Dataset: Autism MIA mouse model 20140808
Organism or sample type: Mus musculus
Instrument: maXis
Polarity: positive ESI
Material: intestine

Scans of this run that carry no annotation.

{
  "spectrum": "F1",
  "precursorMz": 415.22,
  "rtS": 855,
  "mass": [252.07, 292.20, 353.68, 368.23, 388.93, 401.22, 412.95, 414.91, 415.23, 415.26],
  "height": [537, 470, 477, 485, 477, 507, 492, 798, 999, 582]
}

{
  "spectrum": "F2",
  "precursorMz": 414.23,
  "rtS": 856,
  "mass": [315.45, 328.18, 336.21, 336.70, 375.17, 382.92, 408.25, 411.89, 414.24, 414.57],
  "height": [279, 397, 279, 297, 279, 297, 275, 284, 999, 584]
}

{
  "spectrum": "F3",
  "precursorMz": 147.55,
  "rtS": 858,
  "mass": [104.96, 110.97, 115.54, 120.54, 123.97, 133.98, 134.94, 138.54, 139.05, 140.65],
  "height": [618, 726, 463, 454, 863, 999, 481, 599, 554, 509]
}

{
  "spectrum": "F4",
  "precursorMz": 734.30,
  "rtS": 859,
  "mass": [65.98, 129.10, 213.09, 244.12, 464.25, 577.67, 609.37, 664.02, 678.64, 734.29],
  "height": [436, 637, 503, 650, 429, 436, 436, 436, 422, 999]
}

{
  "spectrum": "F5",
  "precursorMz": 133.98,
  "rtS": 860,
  "mass": [104.94, 111.97, 116.93, 117.88, 133.98, 134.22, 134.29],
  "height": [410, 377, 369, 65, 999, 188, 164]
}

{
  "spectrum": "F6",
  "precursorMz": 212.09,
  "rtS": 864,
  "mass": [106.96, 124.97, 125.06, 125.97, 133.98, 142.98, 153.03, 156.97, 163.96, 172.97],
  "height": [396, 655, 357, 396, 999, 370, 363, 363, 454, 389]
}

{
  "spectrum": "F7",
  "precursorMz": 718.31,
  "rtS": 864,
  "mass": [189.14, 532.90, 534.61, 588.80, 612.79, 616.22, 620.32, 632.01, 646.02, 718.31],
  "height": [322, 338, 296, 301, 312, 328, 301, 291, 354, 999]
}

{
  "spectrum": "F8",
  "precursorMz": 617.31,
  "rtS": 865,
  "mass": [210.00, 398.76, 502.80, 577.69, 609.60, 615.27, 615.31, 615.71, 617.31, 617.66],
  "height": [455, 440, 500, 447, 440, 470, 708, 447, 999, 783]
}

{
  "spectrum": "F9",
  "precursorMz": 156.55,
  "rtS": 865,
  "mass": [106.96, 123.48, 124.97, 128.00, 129.54, 133.98, 142.98, 147.51, 147.55, 156.56],
  "height": [531, 585, 495, 459, 504, 495, 999, 432, 504, 639]
}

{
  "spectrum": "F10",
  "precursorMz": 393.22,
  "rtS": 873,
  "mass": [216.12, 243.14, 309.19, 329.83, 353.22, 357.20, 375.22, 388.69, 390.88, 392.87],
  "height": [492, 550, 999, 492, 550, 695, 492, 811, 478, 463]
}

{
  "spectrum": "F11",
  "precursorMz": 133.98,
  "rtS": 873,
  "mass": [55.62, 83.59, 106.96, 110.03, 113.94, 113.97, 115.97, 116.96, 124.97, 125.01],
  "height": [514, 340, 514, 572, 446, 417, 340, 407, 999, 524]
}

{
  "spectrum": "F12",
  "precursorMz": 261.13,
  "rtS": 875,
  "mass": [133.98, 138.94, 181.84, 181.97, 182.94, 216.94, 226.93, 230.93, 234.95, 261.13],
  "height": [74, 94, 72, 73, 73, 155, 94, 91, 121, 999]
}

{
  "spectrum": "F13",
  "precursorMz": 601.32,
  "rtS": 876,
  "mass": [127.10, 171.11, 328.19, 364.52, 472.91, 508.22, 542.95, 599.28, 599.35, 601.32],
  "height": [395, 676, 461, 365, 419, 365, 437, 407, 371, 999]
}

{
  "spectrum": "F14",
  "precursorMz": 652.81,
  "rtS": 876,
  "mass": [205.01, 522.93, 531.31, 580.54, 582.09, 587.27, 610.66, 649.63, 652.56, 652.80],
  "height": [943, 830, 830, 844, 816, 830, 844, 915, 858, 999]
}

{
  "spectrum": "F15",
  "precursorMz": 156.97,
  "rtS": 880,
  "mass": [106.97, 107.00, 115.97, 119.95, 124.93, 124.98, 125.02, 133.98, 136.47, 140.97],
  "height": [559, 559, 458, 477, 486, 935, 513, 999, 550, 586]
}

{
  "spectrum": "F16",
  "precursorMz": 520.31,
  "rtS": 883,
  "mass": [155.08, 214.12, 327.67, 381.34, 446.95, 498.49, 507.50, 511.28, 518.29, 520.31],
  "height": [999, 635, 519, 534, 527, 681, 720, 519, 767, 899]
}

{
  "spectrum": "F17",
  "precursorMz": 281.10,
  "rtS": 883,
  "mass": [96.60, 120.08, 142.06, 176.11, 206.90, 211.53, 227.01, 233.93, 249.95, 254.67],
  "height": [383, 999, 376, 390, 397, 439, 411, 432, 432, 397]
}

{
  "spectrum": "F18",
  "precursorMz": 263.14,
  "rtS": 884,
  "mass": [104.05, 132.20, 144.08, 145.10, 150.06, 159.09, 244.93, 245.09, 261.13, 263.13],
  "height": [527, 496, 720, 488, 844, 829, 790, 906, 852, 999]
}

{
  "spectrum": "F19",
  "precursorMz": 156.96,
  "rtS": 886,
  "mass": [106.96, 107.00, 115.96, 116.94, 125.47, 133.98, 134.48, 137.01, 142.98, 143.07],
  "height": [243, 262, 208, 189, 185, 999, 212, 177, 243, 220]
}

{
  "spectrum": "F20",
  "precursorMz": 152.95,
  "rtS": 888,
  "mass": [82.61, 111.01, 113.01, 116.93, 125.01, 130.02, 134.01, 134.94, 139.56, 152.95],
  "height": [294, 341, 302, 581, 287, 387, 302, 999, 341, 627]
}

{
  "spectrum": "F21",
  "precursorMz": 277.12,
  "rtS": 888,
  "mass": [120.08, 133.94, 134.94, 157.43, 180.95, 216.94, 217.94, 234.95, 254.19, 277.11],
  "height": [281, 276, 342, 276, 395, 490, 342, 999, 295, 342]
}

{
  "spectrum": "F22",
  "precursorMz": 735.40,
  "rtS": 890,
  "mass": [186.07, 221.08, 268.82, 358.20, 394.25, 425.52, 426.24, 735.10, 735.41, 735.74],
  "height": [492, 442, 635, 392, 385, 414, 428, 478, 913, 999]
}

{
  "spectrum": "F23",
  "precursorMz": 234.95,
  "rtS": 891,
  "mass": [113.04, 128.92, 155.04, 175.02, 191.58, 214.95, 216.94, 216.97, 219.59, 234.95],
  "height": [461, 487, 452, 470, 512, 504, 999, 495, 512, 914]
}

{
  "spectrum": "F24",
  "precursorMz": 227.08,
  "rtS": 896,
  "mass": [118.44, 160.01, 167.06, 167.54, 179.12, 182.09, 203.05, 208.99, 210.47, 227.08],
  "height": [483, 450, 450, 540, 598, 450, 475, 532, 524, 999]
}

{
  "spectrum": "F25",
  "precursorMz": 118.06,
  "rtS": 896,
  "mass": [49.57, 61.32, 83.88, 94.47, 103.05, 114.97, 118.06],
  "height": [703, 796, 814, 721, 870, 629, 999]
}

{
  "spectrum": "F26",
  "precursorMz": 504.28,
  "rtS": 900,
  "mass": [75.81, 126.06, 155.09, 242.19, 361.88, 389.59, 405.86, 441.02, 485.02, 504.28],
  "height": [515, 484, 429, 500, 453, 445, 531, 460, 437, 999]
}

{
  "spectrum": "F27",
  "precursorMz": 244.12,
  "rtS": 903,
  "mass": [96.54, 97.82, 122.05, 138.06, 165.08, 174.94, 191.91, 215.14, 217.96, 230.93],
  "height": [455, 490, 500, 482, 482, 490, 490, 571, 500, 999]
}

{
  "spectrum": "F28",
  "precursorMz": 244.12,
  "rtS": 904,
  "mass": [96.08, 143.00, 171.13, 180.13, 191.63, 193.09, 199.94, 204.56, 207.06, 213.57],
  "height": [495, 476, 550, 659, 559, 513, 697, 999, 550, 550]
}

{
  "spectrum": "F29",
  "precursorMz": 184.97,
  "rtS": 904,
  "mass": [83.41, 96.06, 97.96, 115.97, 124.97, 125.48, 133.98, 142.99, 154.96, 172.96],
  "height": [276, 289, 276, 542, 900, 289, 999, 422, 439, 306]
}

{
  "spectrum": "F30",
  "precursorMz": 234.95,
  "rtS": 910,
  "mass": [133.97, 146.12, 157.06, 170.97, 184.46, 187.96, 198.93, 207.98, 225.57, 234.95],
  "height": [176, 156, 176, 194, 185, 159, 209, 206, 200, 999]
}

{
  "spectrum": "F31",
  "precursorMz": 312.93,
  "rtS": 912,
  "mass": [151.19, 244.97, 247.05, 257.41, 258.90, 260.10, 276.91, 288.92, 294.92, 295.92],
  "height": [277, 291, 311, 282, 626, 306, 688, 277, 999, 306]
}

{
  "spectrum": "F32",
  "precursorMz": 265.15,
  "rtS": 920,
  "mass": [112.59, 115.83, 120.08, 134.95, 212.88, 235.96, 241.45, 256.06, 263.14, 265.15],
  "height": [672, 572, 999, 518, 500, 490, 490, 490, 926, 608]
}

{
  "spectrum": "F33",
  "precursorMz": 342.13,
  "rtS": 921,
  "mass": [194.01, 195.55, 214.04, 274.62, 292.60, 298.88, 309.81, 320.72, 333.14, 342.13],
  "height": [284, 305, 315, 310, 568, 289, 305, 305, 337, 999]
}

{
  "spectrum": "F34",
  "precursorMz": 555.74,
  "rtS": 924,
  "mass": [171.11, 181.09, 186.08, 340.88, 491.28, 511.18, 548.95, 555.44, 555.75, 556.13],
  "height": [320, 521, 348, 337, 315, 380, 418, 331, 999, 342]
}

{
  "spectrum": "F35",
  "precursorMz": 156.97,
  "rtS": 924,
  "mass": [98.96, 106.96, 115.97, 116.47, 124.97, 133.98, 134.47, 134.52, 142.98, 143.48],
  "height": [293, 586, 389, 401, 526, 658, 293, 311, 999, 473]
}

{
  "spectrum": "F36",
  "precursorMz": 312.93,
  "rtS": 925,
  "mass": [201.12, 202.06, 233.92, 258.08, 274.60, 276.91, 286.94, 294.92, 308.19, 312.94],
  "height": [293, 331, 318, 350, 496, 382, 325, 999, 344, 713]
}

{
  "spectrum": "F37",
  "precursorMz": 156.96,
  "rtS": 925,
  "mass": [100.99, 106.97, 106.99, 118.01, 124.03, 124.95, 124.97, 133.98, 142.99, 144.49],
  "height": [383, 999, 415, 389, 435, 383, 889, 655, 714, 389]
}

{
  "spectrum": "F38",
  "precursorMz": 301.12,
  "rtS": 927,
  "mass": [177.03, 188.04, 223.94, 231.43, 238.37, 250.94, 262.49, 272.93, 295.81, 301.12],
  "height": [243, 243, 325, 279, 325, 320, 370, 264, 299, 999]
}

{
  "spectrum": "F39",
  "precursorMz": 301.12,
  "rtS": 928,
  "mass": [155.05, 199.88, 226.81, 239.94, 252.90, 267.52, 269.91, 274.74, 300.79, 301.12],
  "height": [228, 265, 220, 224, 228, 257, 216, 212, 228, 999]
}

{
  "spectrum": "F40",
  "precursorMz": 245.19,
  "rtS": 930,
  "mass": [132.10, 166.95, 176.02, 202.98, 209.65, 211.46, 234.95, 239.92, 245.19, 245.22],
  "height": [545, 427, 368, 440, 361, 381, 526, 427, 999, 381]
}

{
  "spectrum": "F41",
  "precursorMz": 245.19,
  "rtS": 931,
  "mass": [110.87, 132.10, 167.55, 187.09, 198.07, 213.91, 226.60, 230.94, 240.44, 245.19],
  "height": [407, 535, 421, 535, 400, 457, 421, 471, 478, 999]
}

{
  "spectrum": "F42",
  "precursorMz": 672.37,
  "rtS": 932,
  "mass": [227.10, 310.18, 471.86, 473.94, 504.28, 578.28, 638.79, 669.32, 670.68, 672.38],
  "height": [999, 816, 662, 693, 703, 795, 622, 622, 652, 938]
}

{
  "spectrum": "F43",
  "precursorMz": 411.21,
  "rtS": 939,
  "mass": [200.13, 208.53, 244.05, 293.04, 381.88, 390.44, 396.89, 398.37, 409.18, 411.20],
  "height": [999, 526, 605, 622, 535, 587, 535, 508, 648, 762]
}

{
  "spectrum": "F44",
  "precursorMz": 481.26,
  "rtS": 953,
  "mass": [109.00, 192.08, 206.02, 376.13, 425.25, 476.28, 479.02, 479.55, 481.25, 481.32],
  "height": [214, 235, 193, 203, 221, 200, 271, 228, 999, 318]
}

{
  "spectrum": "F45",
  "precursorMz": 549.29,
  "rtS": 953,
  "mass": [201.13, 431.42, 455.22, 472.92, 473.26, 473.46, 473.58, 473.62, 490.25, 490.79],
  "height": [752, 575, 513, 530, 999, 663, 884, 637, 539, 539]
}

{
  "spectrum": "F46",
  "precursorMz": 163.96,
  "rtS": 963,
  "mass": [97.95, 115.97, 120.08, 121.55, 124.97, 127.47, 133.98, 134.94, 140.56, 142.98],
  "height": [282, 807, 310, 293, 384, 322, 999, 293, 299, 542]
}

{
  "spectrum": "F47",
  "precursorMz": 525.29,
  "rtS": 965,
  "mass": [120.08, 120.10, 129.10, 146.13, 208.12, 413.00, 432.84, 495.04, 525.21, 525.29],
  "height": [100, 105, 96, 96, 107, 102, 103, 129, 109, 999]
}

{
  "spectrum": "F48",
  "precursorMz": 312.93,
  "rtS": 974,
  "mass": [243.07, 245.09, 245.92, 247.95, 261.91, 275.93, 276.91, 281.43, 294.92, 295.94],
  "height": [289, 294, 366, 289, 289, 300, 522, 344, 999, 300]
}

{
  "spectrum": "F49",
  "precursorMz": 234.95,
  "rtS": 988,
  "mass": [158.11, 177.98, 195.07, 198.92, 201.94, 204.93, 208.93, 214.88, 216.94, 234.95],
  "height": [354, 335, 329, 576, 322, 348, 316, 310, 322, 999]
}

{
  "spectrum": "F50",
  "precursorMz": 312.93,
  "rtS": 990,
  "mass": [157.56, 183.08, 202.40, 229.95, 247.51, 274.94, 276.91, 292.92, 294.92, 312.93],
  "height": [269, 278, 260, 246, 237, 264, 318, 255, 542, 999]
}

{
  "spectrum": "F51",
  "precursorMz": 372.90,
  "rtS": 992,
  "mass": [159.96, 212.47, 236.56, 266.96, 270.44, 278.56, 322.53, 354.88, 355.88, 367.19],
  "height": [387, 441, 496, 449, 519, 403, 426, 596, 999, 426]
}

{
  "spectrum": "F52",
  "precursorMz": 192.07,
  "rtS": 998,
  "mass": [70.03, 116.99, 132.05, 133.98, 134.94, 142.53, 146.06, 167.04, 177.96, 190.16],
  "height": [243, 261, 275, 458, 345, 261, 999, 285, 290, 303]
}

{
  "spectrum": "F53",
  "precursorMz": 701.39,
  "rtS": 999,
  "mass": [160.08, 445.80, 488.28, 554.35, 642.01, 689.58, 689.82, 701.22, 701.39, 701.52],
  "height": [462, 613, 411, 411, 428, 537, 437, 420, 999, 462]
}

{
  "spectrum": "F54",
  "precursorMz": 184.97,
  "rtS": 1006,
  "mass": [115.97, 119.96, 124.97, 125.97, 133.98, 134.98, 142.98, 145.95, 166.94, 184.96],
  "height": [390, 226, 999, 226, 843, 394, 441, 261, 250, 340]
}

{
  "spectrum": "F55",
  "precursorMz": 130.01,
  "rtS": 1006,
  "mass": [70.60, 95.12, 106.50, 109.00, 116.83, 116.93, 117.17, 117.88, 127.01],
  "height": [361, 935, 999, 935, 489, 701, 489, 361, 744]
}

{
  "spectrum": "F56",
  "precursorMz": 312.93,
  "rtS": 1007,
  "mass": [47.48, 151.91, 167.46, 207.88, 233.90, 258.89, 261.92, 276.91, 277.90, 312.93],
  "height": [470, 444, 452, 444, 444, 495, 452, 999, 563, 692]
}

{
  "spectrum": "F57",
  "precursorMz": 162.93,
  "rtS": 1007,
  "mass": [97.96, 106.96, 115.97, 124.97, 125.48, 126.47, 133.98, 138.04, 139.56, 154.96],
  "height": [948, 845, 589, 999, 965, 504, 888, 470, 487, 495]
}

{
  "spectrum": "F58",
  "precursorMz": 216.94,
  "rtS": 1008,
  "mass": [154.46, 167.04, 177.00, 179.01, 192.06, 197.54, 200.93, 200.96, 201.47, 203.45],
  "height": [430, 439, 528, 471, 463, 503, 999, 463, 560, 471]
}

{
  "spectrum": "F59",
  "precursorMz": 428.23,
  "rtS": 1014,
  "mass": [200.98, 298.50, 345.90, 348.88, 361.71, 376.89, 385.04, 399.34, 405.71, 428.23],
  "height": [531, 552, 520, 541, 572, 572, 562, 572, 541, 999]
}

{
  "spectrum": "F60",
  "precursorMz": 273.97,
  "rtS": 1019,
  "mass": [58.37, 174.90, 198.92, 234.95, 234.98, 245.98, 252.96, 257.96, 271.94, 272.00],
  "height": [238, 234, 415, 548, 238, 322, 999, 314, 262, 278]
}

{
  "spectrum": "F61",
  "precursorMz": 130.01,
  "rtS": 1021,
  "mass": [56.52, 57.02, 94.68, 115.51, 116.93, 118.01, 128.02],
  "height": [440, 357, 226, 714, 999, 630, 559]
}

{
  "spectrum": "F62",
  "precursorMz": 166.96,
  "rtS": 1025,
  "mass": [97.96, 124.97, 125.98, 127.95, 133.98, 134.97, 144.00, 151.79, 152.96, 154.91],
  "height": [361, 353, 361, 437, 999, 353, 386, 369, 369, 361]
}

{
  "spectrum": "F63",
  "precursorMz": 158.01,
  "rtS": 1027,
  "mass": [88.40, 106.96, 106.99, 115.97, 116.92, 124.97, 126.97, 133.98, 134.48, 135.00],
  "height": [280, 390, 344, 481, 275, 270, 335, 999, 586, 280]
}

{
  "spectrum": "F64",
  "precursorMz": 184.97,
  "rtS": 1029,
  "mass": [97.96, 115.97, 116.93, 133.98, 134.98, 142.98, 163.96, 166.97, 167.04, 172.97],
  "height": [816, 932, 782, 999, 858, 866, 799, 575, 575, 958]
}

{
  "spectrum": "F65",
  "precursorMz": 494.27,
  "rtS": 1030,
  "mass": [166.08, 316.13, 341.85, 381.35, 393.61, 399.93, 433.04, 461.32, 480.80, 494.27],
  "height": [327, 333, 369, 412, 345, 418, 388, 339, 315, 999]
}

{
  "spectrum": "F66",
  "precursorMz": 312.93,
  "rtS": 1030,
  "mass": [204.93, 208.03, 258.90, 276.90, 293.41, 294.92, 295.92, 298.61, 299.90, 306.98],
  "height": [447, 422, 999, 772, 455, 837, 593, 520, 430, 439]
}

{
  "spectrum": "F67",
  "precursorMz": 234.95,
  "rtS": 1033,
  "mass": [62.12, 67.11, 149.46, 176.98, 187.94, 194.11, 198.93, 214.92, 216.94, 234.95],
  "height": [397, 437, 463, 357, 417, 390, 470, 344, 522, 999]
}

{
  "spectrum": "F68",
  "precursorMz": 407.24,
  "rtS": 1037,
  "mass": [128.10, 242.92, 245.19, 287.19, 326.88, 369.88, 382.24, 389.85, 391.15, 407.23],
  "height": [455, 419, 602, 999, 404, 411, 492, 404, 419, 536]
}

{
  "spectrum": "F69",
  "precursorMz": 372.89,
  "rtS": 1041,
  "mass": [117.10, 237.11, 283.83, 288.58, 305.06, 318.88, 334.89, 336.88, 354.89, 372.97],
  "height": [424, 464, 488, 368, 416, 392, 440, 576, 999, 480]
}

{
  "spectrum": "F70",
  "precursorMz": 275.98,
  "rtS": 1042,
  "mass": [66.91, 198.93, 218.95, 234.95, 235.95, 236.95, 240.57, 250.93, 253.43, 273.59],
  "height": [216, 324, 244, 999, 208, 332, 244, 228, 248, 220]
}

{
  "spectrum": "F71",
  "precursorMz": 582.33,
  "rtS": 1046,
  "mass": [225.11, 242.50, 287.19, 509.26, 539.89, 560.88, 579.84, 580.31, 582.32, 582.40],
  "height": [274, 293, 325, 286, 350, 312, 337, 305, 999, 318]
}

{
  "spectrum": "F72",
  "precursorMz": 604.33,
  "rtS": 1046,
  "mass": [241.63, 442.84, 447.78, 480.10, 553.34, 575.28, 596.46, 601.82, 602.34, 604.34],
  "height": [500, 432, 500, 470, 528, 470, 557, 461, 451, 999]
}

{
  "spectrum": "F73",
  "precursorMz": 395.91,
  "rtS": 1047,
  "mass": [101.90, 153.04, 273.39, 333.58, 338.47, 346.87, 354.40, 367.61, 377.90, 395.88],
  "height": [500, 500, 508, 624, 490, 518, 553, 508, 518, 999]
}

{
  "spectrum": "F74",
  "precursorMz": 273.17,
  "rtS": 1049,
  "mass": [194.91, 198.93, 211.92, 214.92, 216.93, 221.93, 233.95, 234.95, 265.70, 273.12],
  "height": [280, 756, 317, 317, 423, 360, 301, 999, 296, 312]
}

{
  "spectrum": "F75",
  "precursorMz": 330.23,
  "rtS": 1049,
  "mass": [127.11, 162.95, 225.89, 263.91, 283.88, 290.89, 291.47, 299.89, 300.65, 330.23],
  "height": [415, 325, 361, 343, 367, 361, 343, 373, 337, 999]
}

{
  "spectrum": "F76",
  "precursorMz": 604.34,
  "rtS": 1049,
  "mass": [133.09, 173.13, 243.15, 311.17, 368.86, 485.15, 534.28, 541.29, 543.22, 604.35],
  "height": [471, 357, 357, 421, 385, 407, 378, 485, 335, 999]
}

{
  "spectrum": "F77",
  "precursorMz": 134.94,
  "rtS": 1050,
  "mass": [97.96, 106.96, 113.96, 114.06, 115.97, 116.93, 117.05, 124.98, 134.94, 135.12],
  "height": [526, 999, 221, 351, 305, 610, 320, 442, 305, 244]
}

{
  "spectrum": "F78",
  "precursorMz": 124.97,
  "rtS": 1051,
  "mass": [73.36, 98.00, 108.05, 108.10, 110.97],
  "height": [50, 341, 366, 125, 999]
}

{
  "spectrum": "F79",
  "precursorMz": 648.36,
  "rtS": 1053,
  "mass": [149.10, 183.05, 455.79, 470.91, 527.28, 574.34, 595.36, 619.62, 648.32, 648.37],
  "height": [369, 410, 442, 410, 393, 377, 459, 377, 393, 999]
}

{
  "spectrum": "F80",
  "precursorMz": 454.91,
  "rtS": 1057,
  "mass": [261.13, 329.90, 343.13, 360.96, 368.87, 401.21, 406.85, 441.84, 454.91, 455.24],
  "height": [391, 338, 419, 391, 371, 351, 371, 432, 999, 621]
}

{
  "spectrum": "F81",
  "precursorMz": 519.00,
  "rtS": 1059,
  "mass": [213.12, 310.46, 361.07, 426.24, 479.81, 498.50, 500.38, 507.50, 507.54, 510.08],
  "height": [357, 401, 408, 401, 365, 999, 379, 787, 489, 357]
}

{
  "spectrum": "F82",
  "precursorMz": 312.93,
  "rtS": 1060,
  "mass": [85.57, 137.05, 188.91, 241.52, 245.51, 254.53, 258.90, 276.91, 278.95, 294.92],
  "height": [503, 463, 503, 471, 471, 520, 707, 999, 471, 966]
}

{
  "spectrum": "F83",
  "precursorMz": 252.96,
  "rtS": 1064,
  "mass": [69.21, 145.59, 160.98, 198.93, 201.92, 216.94, 223.92, 226.94, 234.95, 252.96],
  "height": [149, 134, 131, 258, 136, 265, 154, 154, 999, 283]
}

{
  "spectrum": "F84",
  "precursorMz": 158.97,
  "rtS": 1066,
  "mass": [50.70, 106.99, 110.10, 116.98, 120.52, 124.98, 133.98, 138.96, 142.98, 143.48],
  "height": [189, 335, 207, 185, 214, 228, 999, 196, 575, 178]
}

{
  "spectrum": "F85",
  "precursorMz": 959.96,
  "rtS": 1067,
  "mass": [133.99, 201.10, 356.89, 371.24, 824.78, 833.57, 857.37, 915.42, 959.97, 960.11],
  "height": [193, 161, 161, 158, 221, 165, 168, 193, 999, 235]
}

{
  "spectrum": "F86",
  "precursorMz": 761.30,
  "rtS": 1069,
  "mass": [285.11, 299.13, 301.16, 431.19, 462.21, 574.03, 585.29, 621.46, 756.87, 761.31],
  "height": [290, 278, 272, 284, 244, 392, 511, 255, 295, 999]
}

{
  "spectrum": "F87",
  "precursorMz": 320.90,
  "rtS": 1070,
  "mass": [242.93, 243.40, 259.61, 260.93, 267.90, 271.08, 281.94, 290.91, 301.92, 315.56],
  "height": [530, 495, 451, 513, 460, 424, 530, 999, 433, 530]
}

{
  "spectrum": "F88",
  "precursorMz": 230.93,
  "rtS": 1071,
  "mass": [141.28, 161.99, 181.42, 190.40, 194.90, 195.63, 197.92, 206.03, 216.51, 227.62],
  "height": [361, 383, 340, 340, 631, 999, 369, 340, 340, 369]
}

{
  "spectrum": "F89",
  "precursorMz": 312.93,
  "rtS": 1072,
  "mass": [156.90, 249.92, 250.94, 262.92, 270.92, 271.91, 276.91, 291.03, 294.92, 295.92],
  "height": [270, 247, 270, 321, 266, 247, 600, 321, 999, 403]
}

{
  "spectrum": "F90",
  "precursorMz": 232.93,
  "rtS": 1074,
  "mass": [138.97, 152.04, 178.93, 191.94, 196.47, 196.95, 198.93, 216.94, 219.17, 224.43],
  "height": [504, 512, 487, 444, 495, 452, 999, 555, 461, 504]
}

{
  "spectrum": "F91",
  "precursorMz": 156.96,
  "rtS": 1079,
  "mass": [106.96, 111.96, 115.97, 122.07, 124.97, 126.99, 133.98, 134.48, 143.49, 145.49],
  "height": [368, 387, 999, 387, 805, 400, 974, 406, 387, 637]
}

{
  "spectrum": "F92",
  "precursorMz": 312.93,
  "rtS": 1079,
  "mass": [217.15, 252.41, 258.89, 276.91, 278.91, 290.58, 291.90, 294.92, 295.92, 312.94],
  "height": [454, 440, 608, 615, 433, 433, 419, 999, 615, 538]
}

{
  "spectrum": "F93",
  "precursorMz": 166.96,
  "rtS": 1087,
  "mass": [110.04, 125.99, 128.99, 132.99, 133.98, 134.98, 138.44, 139.81, 143.99, 150.49],
  "height": [380, 999, 495, 512, 471, 487, 421, 396, 421, 462]
}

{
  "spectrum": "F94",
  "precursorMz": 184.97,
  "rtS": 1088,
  "mass": [99.07, 115.97, 117.97, 124.97, 133.98, 134.00, 138.96, 142.98, 172.97, 184.97],
  "height": [400, 394, 369, 999, 981, 369, 394, 733, 520, 642]
}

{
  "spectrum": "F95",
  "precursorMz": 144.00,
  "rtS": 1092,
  "mass": [90.46, 97.96, 103.96, 115.97, 120.97, 124.98, 130.01, 133.96, 133.98, 135.48],
  "height": [410, 359, 730, 340, 371, 397, 340, 679, 999, 384]
}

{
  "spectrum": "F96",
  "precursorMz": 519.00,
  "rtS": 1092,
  "mass": [170.17, 384.09, 410.16, 423.87, 433.93, 498.50, 499.01, 499.64, 507.50, 508.62],
  "height": [403, 410, 388, 403, 455, 999, 522, 455, 611, 403]
}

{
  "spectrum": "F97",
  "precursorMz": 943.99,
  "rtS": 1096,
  "mass": [195.12, 224.11, 565.25, 818.27, 848.69, 850.19, 856.63, 885.35, 944.00, 944.12],
  "height": [318, 384, 278, 370, 284, 291, 370, 331, 999, 357]
}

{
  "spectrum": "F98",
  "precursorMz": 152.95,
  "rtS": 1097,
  "mass": [53.20, 68.32, 99.52, 114.45, 115.98, 116.93, 132.00, 134.94, 134.97, 145.48],
  "height": [377, 422, 407, 392, 326, 999, 488, 888, 333, 400]
}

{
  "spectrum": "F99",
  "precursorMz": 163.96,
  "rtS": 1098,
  "mass": [106.96, 116.46, 124.97, 131.96, 133.98, 134.48, 140.06, 142.04, 142.98, 148.56],
  "height": [392, 386, 558, 386, 999, 386, 417, 362, 441, 392]
}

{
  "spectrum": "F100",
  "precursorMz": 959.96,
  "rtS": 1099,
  "mass": [135.01, 226.16, 286.14, 542.30, 719.70, 721.19, 841.41, 956.53, 959.78, 959.97],
  "height": [232, 232, 304, 260, 260, 232, 237, 243, 386, 999]
}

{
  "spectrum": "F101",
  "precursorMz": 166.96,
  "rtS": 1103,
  "mass": [90.95, 120.53, 123.48, 125.99, 133.53, 134.94, 142.99, 143.99, 147.53, 157.04],
  "height": [440, 408, 464, 999, 448, 416, 623, 431, 424, 424]
}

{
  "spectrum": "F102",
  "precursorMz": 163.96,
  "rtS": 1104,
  "mass": [108.53, 110.04, 116.97, 120.04, 124.97, 133.98, 134.48, 136.94, 143.97, 163.96],
  "height": [343, 372, 349, 325, 615, 999, 325, 355, 337, 455]
}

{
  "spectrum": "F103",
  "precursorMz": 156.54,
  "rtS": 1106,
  "mass": [77.98, 88.95, 88.97, 106.96, 115.97, 124.97, 125.00, 133.98, 134.94, 142.98],
  "height": [146, 220, 170, 268, 199, 383, 141, 999, 206, 367]
}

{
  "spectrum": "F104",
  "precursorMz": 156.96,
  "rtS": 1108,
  "mass": [98.96, 99.95, 106.96, 124.97, 125.47, 131.24, 133.98, 134.97, 142.98, 143.98],
  "height": [290, 305, 492, 456, 295, 290, 859, 331, 999, 300]
}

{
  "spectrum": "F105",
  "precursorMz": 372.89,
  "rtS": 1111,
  "mass": [61.62, 212.95, 260.93, 329.10, 329.88, 350.53, 350.99, 354.88, 356.88, 371.18],
  "height": [421, 398, 500, 453, 500, 515, 414, 999, 585, 414]
}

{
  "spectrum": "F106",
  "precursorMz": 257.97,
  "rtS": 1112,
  "mass": [160.52, 173.97, 197.45, 205.45, 206.65, 209.96, 216.94, 234.95, 247.60, 252.98],
  "height": [421, 406, 531, 453, 492, 546, 562, 999, 515, 437]
}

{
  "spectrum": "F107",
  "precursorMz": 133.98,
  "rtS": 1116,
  "mass": [97.95, 98.96, 112.53, 115.97, 116.93, 116.97, 120.94, 127.47, 131.04, 133.98],
  "height": [333, 350, 216, 386, 280, 310, 210, 257, 345, 999]
}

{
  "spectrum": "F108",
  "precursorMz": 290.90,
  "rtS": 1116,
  "mass": [101.00, 134.03, 206.91, 211.13, 223.44, 243.15, 253.91, 258.09, 263.44, 272.17],
  "height": [460, 433, 451, 433, 442, 566, 451, 477, 530, 999]
}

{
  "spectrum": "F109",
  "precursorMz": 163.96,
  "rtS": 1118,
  "mass": [62.80, 84.73, 115.97, 124.98, 133.98, 137.06, 139.56, 142.99, 145.95, 156.47],
  "height": [377, 430, 417, 635, 999, 397, 430, 741, 397, 370]
}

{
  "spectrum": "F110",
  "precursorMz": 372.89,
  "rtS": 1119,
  "mass": [200.11, 239.12, 299.91, 311.87, 318.86, 324.58, 350.88, 354.89, 364.86, 372.90],
  "height": [443, 390, 481, 436, 390, 390, 398, 999, 383, 646]
}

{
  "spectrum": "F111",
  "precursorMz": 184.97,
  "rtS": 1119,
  "mass": [88.95, 106.96, 133.98, 142.99, 143.00, 144.00, 144.99, 146.49, 156.98, 163.96],
  "height": [303, 317, 999, 447, 341, 351, 341, 346, 341, 303]
}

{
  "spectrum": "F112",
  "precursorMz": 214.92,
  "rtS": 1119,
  "mass": [111.08, 125.99, 133.98, 142.99, 144.49, 163.00, 163.99, 167.04, 182.94, 194.94],
  "height": [401, 467, 795, 999, 445, 474, 510, 416, 416, 408]
}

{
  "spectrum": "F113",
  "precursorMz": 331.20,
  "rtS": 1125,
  "mass": [211.20, 260.91, 269.94, 288.92, 294.90, 295.88, 297.93, 308.43, 322.91, 331.20],
  "height": [319, 319, 343, 325, 349, 331, 372, 355, 331, 999]
}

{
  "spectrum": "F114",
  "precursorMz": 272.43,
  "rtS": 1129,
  "mass": [113.40, 155.92, 158.96, 198.93, 216.93, 221.04, 234.96, 243.61, 270.42, 270.59],
  "height": [455, 464, 446, 999, 633, 437, 526, 553, 490, 473]
}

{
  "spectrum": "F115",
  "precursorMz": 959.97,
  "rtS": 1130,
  "mass": [326.16, 398.15, 441.25, 498.22, 539.21, 563.65, 814.11, 876.01, 959.96, 960.05],
  "height": [257, 222, 222, 321, 234, 257, 251, 263, 999, 339]
}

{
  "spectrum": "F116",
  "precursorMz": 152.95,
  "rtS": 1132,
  "mass": [113.97, 116.93, 123.00, 128.02, 130.92, 131.13, 133.01, 134.94, 150.56, 152.95],
  "height": [496, 496, 372, 263, 209, 163, 294, 999, 403, 689]
}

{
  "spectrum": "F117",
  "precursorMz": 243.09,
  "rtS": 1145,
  "mass": [112.98, 145.07, 182.07, 198.07, 210.95, 212.92, 230.93, 231.93, 239.93, 243.09],
  "height": [312, 300, 502, 370, 318, 329, 999, 439, 312, 612]
}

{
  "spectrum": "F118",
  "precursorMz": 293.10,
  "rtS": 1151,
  "mass": [197.94, 234.94, 242.94, 257.00, 260.92, 261.42, 264.92, 269.91, 270.80, 276.91],
  "height": [429, 405, 479, 487, 999, 438, 561, 454, 413, 462]
}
